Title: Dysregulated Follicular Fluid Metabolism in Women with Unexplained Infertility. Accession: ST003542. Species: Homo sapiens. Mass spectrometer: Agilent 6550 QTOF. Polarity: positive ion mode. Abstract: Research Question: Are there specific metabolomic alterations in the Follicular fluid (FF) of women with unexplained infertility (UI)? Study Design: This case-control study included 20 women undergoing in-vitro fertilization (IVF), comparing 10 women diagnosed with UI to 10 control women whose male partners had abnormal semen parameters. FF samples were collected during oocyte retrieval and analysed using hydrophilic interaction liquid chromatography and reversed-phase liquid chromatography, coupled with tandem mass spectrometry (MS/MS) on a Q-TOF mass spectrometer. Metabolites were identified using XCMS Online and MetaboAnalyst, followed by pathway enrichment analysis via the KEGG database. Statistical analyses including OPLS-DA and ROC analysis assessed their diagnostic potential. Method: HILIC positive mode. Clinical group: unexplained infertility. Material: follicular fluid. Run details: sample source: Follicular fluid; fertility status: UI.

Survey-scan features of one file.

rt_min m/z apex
3.03 162.0744 2.2e3
3.03 141.1371 1.6e3
3.03 200.0650 1.5e3
3.03 243.1304 1.0e3
3.03 837.5374 9.9e2
3.03 607.2598 9.6e2
3.03 716.5447 9.2e2
3.03 777.5755 8.8e2
3.07 348.1167 9.4e3
3.07 194.0047 3.0e3
3.07 154.0192 1.5e3
3.07 427.8338 1.3e3
3.07 425.8373 9.2e2
3.07 195.1477 7.2e2
3.13 230.1379 3.2e3
3.13 265.0784 3.1e3
3.13 407.9957 2.1e3
3.13 309.9218 1.0e3
3.13 387.9370 9.7e2
3.13 505.8501 9.7e2
3.13 699.7828 9.1e2
3.13 777.7987 9.0e2
3.13 585.4718 8.6e2
3.13 523.9128 7.6e2
3.20 528.2659 7.4e3
3.20 293.2407 3.5e3
3.20 678.6203 2.5e3
3.20 623.1833 1.7e3
3.20 581.8689 1.6e3
3.20 237.1003 1.5e3
3.20 307.0632 1.3e3
3.20 272.0209 1.3e3
3.20 441.2793 1.2e3
3.20 680.4772 1.1e3
3.20 362.1327 1.0e3
3.20 795.8592 9.0e2
3.25 434.7768 4.5e3
3.25 289.0436 3.6e3
3.25 650.5885 3.1e3
3.25 385.0779 2.5e3
